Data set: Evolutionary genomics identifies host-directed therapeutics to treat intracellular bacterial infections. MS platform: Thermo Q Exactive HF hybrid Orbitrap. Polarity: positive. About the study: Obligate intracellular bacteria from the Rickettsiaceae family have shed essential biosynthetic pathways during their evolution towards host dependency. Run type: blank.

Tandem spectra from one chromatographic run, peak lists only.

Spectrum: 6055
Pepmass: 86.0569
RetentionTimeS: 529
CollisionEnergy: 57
productMz: [58.0623, 58.0652, 86.0562]
abundance: [63, 10, 100]

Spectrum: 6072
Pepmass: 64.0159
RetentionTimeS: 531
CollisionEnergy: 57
productMz: [53.0055, 53.6631, 54.2253, 55.2218, 55.6692, 55.9814, 57.6497, 59.5634, 60.7367, 60.7601]
abundance: [84, 90, 86, 98, 82, 100, 96, 92, 90, 89]

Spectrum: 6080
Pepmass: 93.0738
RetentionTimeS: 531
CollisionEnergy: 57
productMz: [51.6660, 59.5219, 63.9537, 93.0740]
abundance: [70, 100, 82, 89]

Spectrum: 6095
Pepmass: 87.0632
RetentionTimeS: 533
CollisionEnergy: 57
productMz: [53.8985, 59.0686, 59.9515, 87.0632]
abundance: [9, 46, 8, 100]

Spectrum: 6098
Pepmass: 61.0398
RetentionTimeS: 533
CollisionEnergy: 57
productMz: [50.5469, 52.8624, 55.3671, 58.4816, 61.0398]
abundance: [2, 2, 2, 2, 100]

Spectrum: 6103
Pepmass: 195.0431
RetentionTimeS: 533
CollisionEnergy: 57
productMz: [62.9818, 89.0598, 101.9988, 177.0326, 178.0167, 195.0435]
abundance: [22, 46, 12, 26, 14, 100]

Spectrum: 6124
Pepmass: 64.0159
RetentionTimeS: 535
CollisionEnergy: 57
productMz: [56.0508, 56.7670]
abundance: [87, 100]

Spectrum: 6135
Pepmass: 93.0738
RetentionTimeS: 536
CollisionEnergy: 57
productMz: [57.3025, 60.3433, 93.0737]
abundance: [87, 84, 100]

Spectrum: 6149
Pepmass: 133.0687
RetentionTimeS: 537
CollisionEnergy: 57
productMz: [85.0510, 86.0569, 87.0632, 133.0681]
abundance: [18, 78, 100, 17]

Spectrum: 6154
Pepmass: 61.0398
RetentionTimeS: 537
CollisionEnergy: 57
productMz: [61.0398]
abundance: [100]

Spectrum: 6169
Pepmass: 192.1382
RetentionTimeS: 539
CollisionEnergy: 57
productMz: [54.7156, 54.9153, 58.6341, 109.5864, 151.6618, 192.1383]
abundance: [6, 6, 7, 8, 7, 100]

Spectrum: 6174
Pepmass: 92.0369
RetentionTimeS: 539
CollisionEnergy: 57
productMz: [52.0184, 63.5449, 86.3788]
abundance: [100, 100, 94]

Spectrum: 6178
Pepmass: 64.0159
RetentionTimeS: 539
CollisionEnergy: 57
productMz: [50.1586, 52.1611, 53.5578, 56.4808, 56.8198, 58.1801, 59.0522, 60.3035, 60.9051, 61.8500]
abundance: [78, 93, 81, 91, 77, 96, 84, 76, 100, 96]

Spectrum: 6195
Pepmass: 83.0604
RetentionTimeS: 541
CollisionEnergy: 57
productMz: [56.0496, 83.0604]
abundance: [7, 100]

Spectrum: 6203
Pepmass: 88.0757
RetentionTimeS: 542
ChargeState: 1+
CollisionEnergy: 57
productMz: [70.0653, 88.0757]
abundance: [30, 100]

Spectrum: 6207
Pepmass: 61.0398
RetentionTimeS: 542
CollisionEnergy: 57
productMz: [50.9719, 61.0398]
abundance: [2, 100]

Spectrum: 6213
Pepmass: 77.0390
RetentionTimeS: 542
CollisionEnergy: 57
productMz: [50.0155, 51.0231, 53.0390, 63.1277, 74.0106, 75.0330, 77.0387]
abundance: [24, 100, 22, 12, 12, 13, 32]

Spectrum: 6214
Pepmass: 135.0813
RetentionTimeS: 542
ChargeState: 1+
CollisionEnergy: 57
productMz: [87.0633, 88.0694, 89.0757, 135.0811]
abundance: [16, 23, 100, 30]

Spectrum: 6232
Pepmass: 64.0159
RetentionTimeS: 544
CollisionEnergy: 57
productMz: [52.0187, 52.8711, 53.2892, 53.5149, 53.8032, 53.8390, 53.9794, 56.7278, 57.3960, 60.9799]
abundance: [98, 90, 91, 90, 94, 89, 90, 92, 92, 100]

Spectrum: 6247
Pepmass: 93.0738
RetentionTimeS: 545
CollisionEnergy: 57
productMz: [50.7504, 61.9147, 65.0504, 70.1920, 73.6699, 93.0739]
abundance: [60, 66, 61, 73, 65, 100]

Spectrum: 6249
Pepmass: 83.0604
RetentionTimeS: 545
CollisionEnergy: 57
productMz: [56.5769, 83.0604]
abundance: [6, 100]

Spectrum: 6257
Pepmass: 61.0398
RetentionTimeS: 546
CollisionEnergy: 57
productMz: [60.5382, 60.7674, 61.0398]
abundance: [2, 2, 100]

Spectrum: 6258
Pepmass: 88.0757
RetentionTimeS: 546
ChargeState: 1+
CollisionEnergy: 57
productMz: [70.0652, 88.0757]
abundance: [32, 100]

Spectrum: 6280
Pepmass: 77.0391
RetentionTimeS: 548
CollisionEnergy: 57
productMz: [50.0154, 51.0232, 77.0391]
abundance: [31, 100, 22]

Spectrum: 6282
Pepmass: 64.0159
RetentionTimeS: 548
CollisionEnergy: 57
productMz: [51.6958, 55.1224, 55.8247, 56.2976, 56.3615, 57.5984, 57.6701, 57.8053, 59.0137, 59.9285]
abundance: [97, 87, 84, 87, 100, 95, 83, 99, 93, 86]

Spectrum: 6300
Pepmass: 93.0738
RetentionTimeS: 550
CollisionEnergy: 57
productMz: [53.4996, 61.9629, 72.4077]
abundance: [86, 95, 100]

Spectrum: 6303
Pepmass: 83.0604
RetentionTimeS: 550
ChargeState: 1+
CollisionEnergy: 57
productMz: [70.0650, 83.0605]
abundance: [4, 100]

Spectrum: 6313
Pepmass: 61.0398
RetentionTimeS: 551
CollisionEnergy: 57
productMz: [59.2371, 61.0398]
abundance: [2, 100]

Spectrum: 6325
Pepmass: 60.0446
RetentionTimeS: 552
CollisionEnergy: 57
productMz: [60.0446, 60.0557, 60.0638, 60.0809]
abundance: [100, 16, 53, 20]

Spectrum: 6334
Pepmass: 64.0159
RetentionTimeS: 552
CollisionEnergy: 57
productMz: [51.8394, 52.0702, 52.9055, 53.7978, 54.5011, 56.7654, 57.6989, 58.5296, 61.7242, 62.2179]
abundance: [95, 100, 92, 87, 99, 94, 98, 96, 86, 86]

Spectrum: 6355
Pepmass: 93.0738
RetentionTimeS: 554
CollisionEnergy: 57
productMz: [76.0803]
abundance: [100]

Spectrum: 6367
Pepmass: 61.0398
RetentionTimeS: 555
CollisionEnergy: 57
productMz: [61.0398]
abundance: [100]

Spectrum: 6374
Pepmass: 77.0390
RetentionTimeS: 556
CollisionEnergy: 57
productMz: [51.0232, 52.4456, 69.0608, 77.0388]
abundance: [100, 17, 19, 49]

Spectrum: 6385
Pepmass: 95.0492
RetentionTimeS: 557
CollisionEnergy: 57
productMz: [53.0389, 95.0493]
abundance: [12, 100]

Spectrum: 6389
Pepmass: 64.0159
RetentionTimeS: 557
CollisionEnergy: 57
productMz: [50.0454, 50.2773, 51.6404, 52.4014, 53.1336, 55.3490, 56.3273, 59.8586, 62.4148, 62.4359]
abundance: [87, 81, 87, 85, 81, 90, 81, 89, 100, 84]

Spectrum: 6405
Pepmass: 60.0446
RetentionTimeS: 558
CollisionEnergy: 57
productMz: [56.8052, 60.0446]
abundance: [5, 100]

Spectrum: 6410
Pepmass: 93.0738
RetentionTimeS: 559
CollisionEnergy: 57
productMz: [55.2031, 66.3501, 90.5123, 93.0737]
abundance: [86, 82, 94, 100]

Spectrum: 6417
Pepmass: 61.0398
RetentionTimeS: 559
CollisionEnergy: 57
productMz: [61.0398]
abundance: [100]

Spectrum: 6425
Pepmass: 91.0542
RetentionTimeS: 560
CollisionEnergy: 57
productMz: [65.0388, 91.0542]
abundance: [26, 100]

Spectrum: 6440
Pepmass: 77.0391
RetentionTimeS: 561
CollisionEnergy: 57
productMz: [50.0154, 51.0232, 51.1009, 52.2310, 53.0389, 77.0387]
abundance: [19, 100, 13, 13, 24, 37]

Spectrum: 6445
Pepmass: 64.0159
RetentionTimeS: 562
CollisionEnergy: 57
productMz: [57.2347, 57.9490]
abundance: [95, 100]

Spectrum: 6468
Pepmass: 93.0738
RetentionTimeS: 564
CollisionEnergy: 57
productMz: [50.4813, 65.7448, 72.2263, 76.8037, 79.0976, 90.2953]
abundance: [86, 91, 85, 87, 82, 100]

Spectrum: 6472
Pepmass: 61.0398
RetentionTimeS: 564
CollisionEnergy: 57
productMz: [61.0398, 61.0760]
abundance: [100, 3]

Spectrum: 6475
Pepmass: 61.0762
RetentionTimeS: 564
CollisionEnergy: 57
productMz: [56.0413, 61.0761]
abundance: [39, 100]

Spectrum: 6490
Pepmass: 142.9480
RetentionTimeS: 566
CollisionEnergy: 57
productMz: [97.9145, 118.4349, 134.7536]
abundance: [73, 81, 100]

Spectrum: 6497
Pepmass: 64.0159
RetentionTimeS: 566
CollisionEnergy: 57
productMz: [55.0079, 60.7452]
abundance: [100, 90]

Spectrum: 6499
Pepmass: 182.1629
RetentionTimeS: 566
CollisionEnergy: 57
productMz: [55.9455, 60.0558, 76.1027, 77.1091, 123.1146, 137.1416, 165.1362, 182.1630]
abundance: [6, 25, 6, 100, 19, 8, 5, 44]

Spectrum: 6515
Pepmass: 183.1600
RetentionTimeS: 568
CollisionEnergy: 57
productMz: [60.0558, 61.0529, 61.0592, 77.1092, 78.1124, 113.9637, 123.1144, 124.1182, 138.1456, 166.1399]
abundance: [37, 7, 7, 75, 100, 7, 10, 25, 10, 11]

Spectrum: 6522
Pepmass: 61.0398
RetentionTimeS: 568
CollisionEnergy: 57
productMz: [61.0398]
abundance: [100]

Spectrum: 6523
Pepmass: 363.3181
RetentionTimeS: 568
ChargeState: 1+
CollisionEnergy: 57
productMz: [60.0558, 76.1028, 77.1091, 123.1146, 137.1411, 165.1359, 182.1630, 218.0647]
abundance: [18, 5, 61, 13, 5, 6, 100, 5]

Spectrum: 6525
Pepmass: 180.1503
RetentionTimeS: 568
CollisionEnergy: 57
productMz: [60.0559, 75.0966, 121.1021, 135.1294, 163.1237, 180.1506]
abundance: [29, 100, 20, 10, 9, 48]

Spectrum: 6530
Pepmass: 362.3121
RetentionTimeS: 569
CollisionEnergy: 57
productMz: [60.0558, 67.0433, 75.0965, 76.1028, 77.1091, 122.1084, 137.8218, 181.1570, 182.1625, 208.8795]
abundance: [38, 9, 10, 73, 78, 14, 10, 89, 100, 12]

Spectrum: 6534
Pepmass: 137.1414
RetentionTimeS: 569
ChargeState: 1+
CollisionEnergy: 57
productMz: [50.0324, 61.0621, 77.0863, 77.1092, 78.0932, 95.1200, 104.1301, 104.9121, 137.1415]
abundance: [13, 52, 16, 100, 99, 15, 12, 13, 91]

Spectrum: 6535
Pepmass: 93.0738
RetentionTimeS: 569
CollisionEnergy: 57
productMz: [52.6654, 67.3052, 82.8767]
abundance: [88, 100, 79]

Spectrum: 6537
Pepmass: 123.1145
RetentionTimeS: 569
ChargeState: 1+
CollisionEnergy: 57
productMz: [77.1091, 80.0497, 123.1143]
abundance: [100, 8, 23]

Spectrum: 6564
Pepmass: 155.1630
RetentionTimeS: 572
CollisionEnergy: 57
productMz: [59.0685, 60.0748, 72.0859, 73.0922, 90.1187, 91.1249, 92.1240, 137.1521, 138.1364, 155.1630]
abundance: [4, 22, 5, 7, 13, 36, 7, 7, 100, 13]

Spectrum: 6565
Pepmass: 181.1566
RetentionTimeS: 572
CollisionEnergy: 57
productMz: [60.0558, 75.0966, 76.1028, 122.1083, 136.1350, 164.1301, 181.1566]
abundance: [28, 4, 100, 22, 10, 6, 54]

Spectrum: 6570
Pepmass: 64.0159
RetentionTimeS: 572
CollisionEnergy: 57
productMz: [52.0455, 53.1683, 54.1192, 54.6740, 54.9997, 55.0550, 56.0972, 58.6893, 60.6535, 62.5159]
abundance: [84, 90, 100, 86, 94, 92, 90, 81, 88, 81]

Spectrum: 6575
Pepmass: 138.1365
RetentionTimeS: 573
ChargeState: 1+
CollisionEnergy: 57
productMz: [58.9071, 60.0748, 61.0810, 61.0920, 73.0920, 109.0521, 110.0600, 120.1257, 138.1365]
abundance: [2, 33, 2, 3, 4, 4, 2, 2, 100]

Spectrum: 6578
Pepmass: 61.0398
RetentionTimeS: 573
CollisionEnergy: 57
productMz: [61.0398]
abundance: [100]

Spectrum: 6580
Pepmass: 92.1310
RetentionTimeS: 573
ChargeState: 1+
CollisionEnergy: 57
productMz: [50.8841, 60.0748, 61.0808, 67.3082, 72.3488, 74.8645, 86.7480, 92.1310]
abundance: [1, 21, 2, 1, 1, 1, 1, 100]

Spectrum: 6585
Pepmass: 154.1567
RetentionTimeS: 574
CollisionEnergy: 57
productMz: [59.0686, 60.0747, 89.1121, 90.1185, 91.1247, 137.1302, 154.1568]
abundance: [5, 5, 6, 11, 100, 34, 6]

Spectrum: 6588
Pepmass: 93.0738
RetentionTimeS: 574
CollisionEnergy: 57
productMz: [51.8047, 61.0685, 83.9450, 93.0740]
abundance: [85, 95, 100, 94]

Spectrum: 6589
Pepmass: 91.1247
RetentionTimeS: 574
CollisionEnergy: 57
productMz: [59.0686, 60.0747, 65.0389, 91.1248]
abundance: [6, 7, 5, 100]

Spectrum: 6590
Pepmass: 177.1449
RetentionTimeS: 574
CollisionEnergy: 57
productMz: [69.1972, 74.2417, 129.3750, 133.2997, 177.1453]
abundance: [16, 17, 17, 16, 100]

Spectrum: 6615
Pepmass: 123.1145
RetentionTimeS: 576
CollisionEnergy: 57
productMz: [77.1091, 123.1144]
abundance: [100, 20]

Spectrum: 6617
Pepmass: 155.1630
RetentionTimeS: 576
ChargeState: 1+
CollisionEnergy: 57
productMz: [60.0748, 90.1186, 91.1247, 138.1364, 155.1634]
abundance: [24, 16, 29, 100, 19]

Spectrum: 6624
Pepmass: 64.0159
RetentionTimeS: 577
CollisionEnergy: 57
productMz: [50.2962]
abundance: [100]

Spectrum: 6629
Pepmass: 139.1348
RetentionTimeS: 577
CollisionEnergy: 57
productMz: [72.9748, 76.1029, 116.9383, 122.1087]
abundance: [9, 100, 11, 21]

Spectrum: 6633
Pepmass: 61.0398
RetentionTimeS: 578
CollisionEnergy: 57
productMz: [53.8378, 61.0398]
abundance: [2, 100]

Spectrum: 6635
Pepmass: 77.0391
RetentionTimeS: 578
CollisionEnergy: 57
productMz: [50.0153, 51.0233, 51.4470, 72.4853, 77.0386]
abundance: [43, 100, 17, 19, 23]

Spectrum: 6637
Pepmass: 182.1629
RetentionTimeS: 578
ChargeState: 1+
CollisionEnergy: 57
productMz: [55.9456, 60.0558, 76.1030, 77.1091, 112.9671, 117.9460, 123.1145, 137.1415, 165.1365, 182.1631]
abundance: [12, 28, 5, 100, 7, 5, 19, 10, 5, 56]

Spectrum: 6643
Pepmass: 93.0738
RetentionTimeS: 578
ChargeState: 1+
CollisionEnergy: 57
productMz: [50.4700, 59.0986, 80.5968]
abundance: [85, 92, 100]

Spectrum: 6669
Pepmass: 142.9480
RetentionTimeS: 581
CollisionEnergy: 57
productMz: [69.9174, 94.1201, 101.1280, 101.9785, 103.0370]
abundance: [74, 100, 76, 86, 82]

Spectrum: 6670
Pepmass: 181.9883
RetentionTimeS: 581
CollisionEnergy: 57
productMz: [55.9456, 60.0559, 77.1091, 96.9722, 112.9668, 117.9455, 123.1146, 137.1411, 140.9614, 158.9724]
abundance: [20, 22, 100, 7, 23, 7, 15, 7, 7, 11]

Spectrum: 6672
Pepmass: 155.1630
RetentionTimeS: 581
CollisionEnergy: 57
productMz: [60.0745, 72.9372, 90.1185, 90.9476, 91.1248, 138.1364, 155.1629]
abundance: [33, 50, 29, 28, 28, 100, 27]

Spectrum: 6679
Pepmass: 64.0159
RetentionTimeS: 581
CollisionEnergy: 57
productMz: [57.3145, 61.2760]
abundance: [94, 100]

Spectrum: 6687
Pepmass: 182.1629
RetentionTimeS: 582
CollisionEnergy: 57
productMz: [55.9456, 60.0558, 77.1091, 112.9671, 117.9458, 123.1147, 135.9560, 140.9618, 158.9730, 182.1634]
abundance: [40, 28, 100, 21, 15, 19, 11, 8, 14, 34]

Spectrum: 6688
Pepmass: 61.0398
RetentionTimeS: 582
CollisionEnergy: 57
productMz: [52.4335, 53.5724, 53.6737, 61.0398]
abundance: [2, 2, 1, 100]

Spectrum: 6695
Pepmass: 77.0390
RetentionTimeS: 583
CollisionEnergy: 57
productMz: [50.0153, 51.0233, 53.0389, 77.0385]
abundance: [26, 100, 13, 33]

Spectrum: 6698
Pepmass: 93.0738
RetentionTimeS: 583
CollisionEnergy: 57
productMz: [51.4720, 61.7290, 70.0599, 91.5512, 93.0739]
abundance: [82, 84, 82, 100, 79]

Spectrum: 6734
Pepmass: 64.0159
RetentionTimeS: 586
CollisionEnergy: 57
productMz: [59.4335, 61.1610, 62.1297]
abundance: [84, 100, 91]

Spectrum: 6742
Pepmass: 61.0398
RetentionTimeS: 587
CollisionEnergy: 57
productMz: [61.0398]
abundance: [100]

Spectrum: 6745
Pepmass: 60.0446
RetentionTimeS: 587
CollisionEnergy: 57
productMz: [53.1988, 60.0446]
abundance: [4, 100]

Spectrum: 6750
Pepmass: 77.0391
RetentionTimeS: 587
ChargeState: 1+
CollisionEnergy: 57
productMz: [50.0153, 51.0231, 57.2382, 60.1020, 62.7814, 65.0171, 69.4682, 77.0387]
abundance: [20, 100, 11, 14, 14, 12, 13, 35]

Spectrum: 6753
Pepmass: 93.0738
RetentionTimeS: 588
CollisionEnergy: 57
productMz: [57.0668, 65.5871]
abundance: [100, 73]

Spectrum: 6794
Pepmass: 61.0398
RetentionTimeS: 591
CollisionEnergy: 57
productMz: [61.0398]
abundance: [100]

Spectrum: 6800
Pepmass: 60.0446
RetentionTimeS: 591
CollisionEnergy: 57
productMz: [60.0446, 60.0640, 60.0810]
abundance: [100, 34, 24]

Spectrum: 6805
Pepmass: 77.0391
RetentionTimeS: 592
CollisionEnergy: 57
productMz: [51.0232, 53.0389, 53.2630, 67.4505, 77.0386]
abundance: [100, 15, 15, 14, 40]

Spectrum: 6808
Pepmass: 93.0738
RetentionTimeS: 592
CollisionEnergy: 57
productMz: [50.8030, 66.1342, 80.5029]
abundance: [94, 100, 94]

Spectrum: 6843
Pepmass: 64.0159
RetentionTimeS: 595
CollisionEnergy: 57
productMz: [57.7287, 61.2871]
abundance: [100, 98]

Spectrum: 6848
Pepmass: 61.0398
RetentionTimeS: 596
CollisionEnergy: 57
productMz: [51.9756, 52.0300, 53.1347, 58.4092, 58.9256, 61.0398]
abundance: [2, 2, 2, 2, 1, 100]

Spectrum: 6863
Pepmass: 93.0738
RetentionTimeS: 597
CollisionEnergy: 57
productMz: [50.0800, 52.0573, 53.9863, 55.0843, 60.8980, 61.9336, 78.0861, 81.0235, 86.0431, 89.8916]
abundance: [87, 90, 88, 86, 94, 99, 87, 85, 100, 99]

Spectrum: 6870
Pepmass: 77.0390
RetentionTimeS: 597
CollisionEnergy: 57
productMz: [50.0155, 51.0232, 53.0388, 77.0386]
abundance: [20, 100, 37, 41]

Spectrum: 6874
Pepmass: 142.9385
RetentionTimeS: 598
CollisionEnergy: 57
productMz: [51.6234, 58.7904, 64.0741, 86.5548, 95.8067]
abundance: [84, 89, 89, 84, 100]

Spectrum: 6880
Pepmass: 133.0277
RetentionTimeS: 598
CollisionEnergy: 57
productMz: [75.7918, 83.4183, 102.6090, 117.5354]
abundance: [100, 100, 92, 88]

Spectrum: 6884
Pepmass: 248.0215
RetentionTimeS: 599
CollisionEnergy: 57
productMz: [64.9399, 67.9349, 88.2635, 133.0282, 149.4124, 187.2466]
abundance: [71, 77, 76, 100, 83, 75]

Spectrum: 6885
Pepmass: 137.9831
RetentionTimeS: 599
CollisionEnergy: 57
productMz: [92.0498, 109.0525, 110.0602]
abundance: [40, 58, 100]

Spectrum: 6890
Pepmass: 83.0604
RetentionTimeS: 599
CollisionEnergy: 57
productMz: [66.0161, 83.0603]
abundance: [6, 100]

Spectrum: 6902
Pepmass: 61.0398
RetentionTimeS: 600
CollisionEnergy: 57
productMz: [51.4680, 53.3521, 61.0399]
abundance: [1, 1, 100]

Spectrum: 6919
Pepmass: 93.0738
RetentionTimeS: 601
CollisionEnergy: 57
productMz: [51.7432, 58.2100, 76.3474]
abundance: [85, 100, 94]

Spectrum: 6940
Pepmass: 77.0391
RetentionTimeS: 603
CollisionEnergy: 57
productMz: [50.0154, 51.0232, 53.0390, 69.7457, 77.0387]
abundance: [25, 100, 28, 15, 53]

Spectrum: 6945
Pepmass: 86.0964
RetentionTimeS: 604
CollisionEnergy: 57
productMz: [69.0699, 86.0965]
abundance: [8, 100]

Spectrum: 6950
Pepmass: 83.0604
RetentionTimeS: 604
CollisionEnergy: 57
productMz: [56.0499, 76.2068, 83.0604]
abundance: [8, 5, 100]

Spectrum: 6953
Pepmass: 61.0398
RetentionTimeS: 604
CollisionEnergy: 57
productMz: [50.8254, 57.6549, 61.0398]
abundance: [1, 1, 100]

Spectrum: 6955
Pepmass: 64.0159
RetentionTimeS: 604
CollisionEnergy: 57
productMz: [52.0361, 59.0447]
abundance: [98, 100]

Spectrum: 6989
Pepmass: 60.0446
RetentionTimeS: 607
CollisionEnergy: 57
productMz: [55.9231, 60.0446]
abundance: [4, 100]

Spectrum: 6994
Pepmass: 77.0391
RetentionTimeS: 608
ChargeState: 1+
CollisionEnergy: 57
productMz: [50.0155, 51.0232, 53.0388, 54.6314, 58.0576, 77.0386]
abundance: [30, 100, 23, 12, 15, 34]

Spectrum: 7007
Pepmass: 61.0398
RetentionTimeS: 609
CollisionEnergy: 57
productMz: [61.0398]
abundance: [100]

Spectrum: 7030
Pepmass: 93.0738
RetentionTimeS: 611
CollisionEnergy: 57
productMz: [67.2570, 67.3484]
abundance: [100, 87]

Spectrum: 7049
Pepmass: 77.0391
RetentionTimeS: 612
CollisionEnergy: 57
productMz: [50.0154, 51.0233, 53.0390, 54.2078, 57.6224, 60.0341, 77.0386]
abundance: [23, 100, 13, 9, 9, 10, 33]

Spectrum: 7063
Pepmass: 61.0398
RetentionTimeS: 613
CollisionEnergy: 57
productMz: [55.4070, 56.9778, 61.0399]
abundance: [1, 1, 100]

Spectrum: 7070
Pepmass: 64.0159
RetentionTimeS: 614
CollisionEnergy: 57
productMz: [53.2189]
abundance: [100]

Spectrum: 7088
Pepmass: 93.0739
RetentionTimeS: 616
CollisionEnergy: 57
productMz: [70.5660, 75.3455, 75.7981]
abundance: [97, 100, 91]

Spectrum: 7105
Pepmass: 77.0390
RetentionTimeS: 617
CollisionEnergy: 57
productMz: [50.0155, 51.0232, 51.1205, 53.0389, 55.8617, 57.5030, 77.0386]
abundance: [17, 100, 9, 13, 10, 9, 24]

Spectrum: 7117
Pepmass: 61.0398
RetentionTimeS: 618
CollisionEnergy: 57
productMz: [60.2866, 61.0398]
abundance: [1, 100]

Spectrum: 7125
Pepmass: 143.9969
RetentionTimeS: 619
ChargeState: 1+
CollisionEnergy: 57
productMz: [70.0652, 73.0283, 83.9757, 98.0964, 111.9968]
abundance: [50, 38, 39, 100, 37]

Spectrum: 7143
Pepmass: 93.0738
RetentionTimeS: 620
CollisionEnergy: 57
productMz: [55.5219, 68.9303, 83.9820]
abundance: [82, 99, 100]
